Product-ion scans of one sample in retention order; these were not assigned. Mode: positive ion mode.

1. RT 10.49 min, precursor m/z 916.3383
• {916.3362, 100}
• {611.8779, 53}
• {612.8845, 49}
• {613.8905, 21}
• {610.8707, 6}
• {614.8927, 3}
• {913.4178, 1}

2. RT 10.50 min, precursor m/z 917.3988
• {612.8827, 100}
• {613.8904, 65}
• {611.8780, 12}
• {614.8934, 8}

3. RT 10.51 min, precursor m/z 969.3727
• {969.3770, 100}
• {909.3768, 12}
• {69.0503, 5}

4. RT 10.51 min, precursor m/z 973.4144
• {973.4152, 100}
• {912.6101, 12}

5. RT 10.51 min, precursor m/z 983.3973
• {983.4011, 100}
• {924.3046, 46}
• {923.2960, 26}
• {431.0742, 22}
• {925.3309, 18}
• {88.1140, 11}
• {925.3111, 11}
• {356.0667, 9}
• {355.0735, 7}
• {924.3453, 4}
• {925.2930, 4}
• {88.0731, 1}
• {86.0791, 1}

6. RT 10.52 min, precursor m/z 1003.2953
• {1003.3057, 100}
• {921.2811, 94}
• {921.3177, 85}
• {959.3275, 32}
• {102.1284, 31}
• {918.2812, 31}
• {921.2973, 23}
• {918.3240, 15}
• {103.0883, 8}
• {103.1327, 8}

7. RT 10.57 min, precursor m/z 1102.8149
• {1102.8087, 100}
• {355.0695, 14}
• {371.1013, 14}
• {356.0697, 8}
• {372.1005, 8}
• {445.1187, 8}
• {373.0971, 7}
• {357.0675, 7}
• {429.0856, 6}
• {430.0851, 5}
• {281.0500, 5}
• {341.0180, 5}
• {447.1205, 4}
• {446.1223, 4}
• {431.0816, 3}
• {520.1394, 2}
• {342.0167, 2}
• {282.0486, 2}
• {504.1115, 2}
• {1067.7186, 2}
• {1007.5689, 2}
• {343.0235, 2}
• {358.0677, 2}
• {1021.6200, 2}
• {503.1080, 2}
• {519.1323, 1}
• {505.1051, 1}
• {266.9943, 1}

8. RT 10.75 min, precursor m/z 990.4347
• {925.5790, 100}
• {930.5032, 70}
• {930.7346, 45}
• {59.0677, 6}

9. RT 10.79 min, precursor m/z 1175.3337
• {1175.3278, 100}
• {371.1007, 19}
• {355.0675, 18}
• {429.0880, 15}
• {445.1180, 11}
• {341.0163, 7}
• {356.0721, 6}
• {281.0493, 5}
• {372.1009, 5}
• {446.1213, 4}
• {430.0892, 3}
• {503.1036, 3}
• {519.1385, 2}
• {266.9997, 2}
• {373.0945, 2}
• {297.0809, 2}
• {223.0663, 2}
• {357.0624, 1}
• {520.1336, 1}
• {431.0810, 1}
• {221.0822, 1}
• {504.1115, 1}
• {447.1167, 1}
• {342.0196, 1}
• {897.6667, 1}
• {267.9957, 1}
• {415.0325, 1}
• {431.0942, 1}

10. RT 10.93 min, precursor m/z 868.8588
• {581.5388, 100}
• {580.5364, 94}
• {579.5329, 34}

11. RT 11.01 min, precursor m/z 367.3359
• {88.1130, 100}
• {89.1156, 38}
• {367.3363, 27}

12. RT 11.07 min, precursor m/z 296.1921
• {149.0229, 100}
• {279.1595, 23}
• {205.0857, 20}
• {121.0277, 2}

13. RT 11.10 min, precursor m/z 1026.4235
• {1026.4271, 100}
• {633.9235, 57}
• {634.9363, 40}
• {759.0054, 10}
• {632.9214, 7}
• {760.0222, 4}
• {949.6430, 3}
• {616.9017, 3}
• {670.5455, 3}
• {1008.5060, 3}
• {635.9362, 2}
• {900.7976, 2}
• {901.3441, 2}
• {899.8151, 2}
• {509.8475, 1}
• {966.3350, 1}

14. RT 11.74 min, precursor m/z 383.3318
• {383.3305, 100}
• {301.1406, 79}

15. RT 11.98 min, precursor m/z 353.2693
• {353.2644, 100}
• {74.0977, 23}
• {75.1015, 6}
• {248.9762, 4}
• {270.1058, 1}
• {232.9163, 1}

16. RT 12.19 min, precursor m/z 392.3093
• {149.0225, 100}
• {150.0258, 50}
• {167.0327, 15}
• {280.1617, 10}
• {168.0362, 8}
• {279.1588, 5}
• {71.0868, 3}
• {113.1320, 3}
• {262.1516, 3}
• {57.0724, 2}

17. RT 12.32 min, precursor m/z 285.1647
• {285.1664, 100}
• {226.9963, 22}
• {155.0300, 17}
• {229.1025, 9}
• {88.1160, 5}
• {181.0137, 5}
• {142.0869, 5}
• {181.0245, 4}
• {165.0040, 4}
• {241.0744, 4}
• {225.0042, 3}
• {164.9954, 3}
• {225.1461, 3}
• {268.2257, 2}
• {267.2256, 2}
• {201.1221, 2}
• {183.9501, 2}
• {173.0387, 1}
• {243.1418, 1}
• {215.1380, 1}
• {200.9794, 1}
• {184.0985, 1}
• {183.0772, 1}
• {159.0745, 1}
• {154.0376, 1}
• {267.1603, 1}
• {225.0243, 1}
• {225.0688, 1}

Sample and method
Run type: standard
Method: positive mode QTOF lipidomics
Material: lipid standard mixture
Study: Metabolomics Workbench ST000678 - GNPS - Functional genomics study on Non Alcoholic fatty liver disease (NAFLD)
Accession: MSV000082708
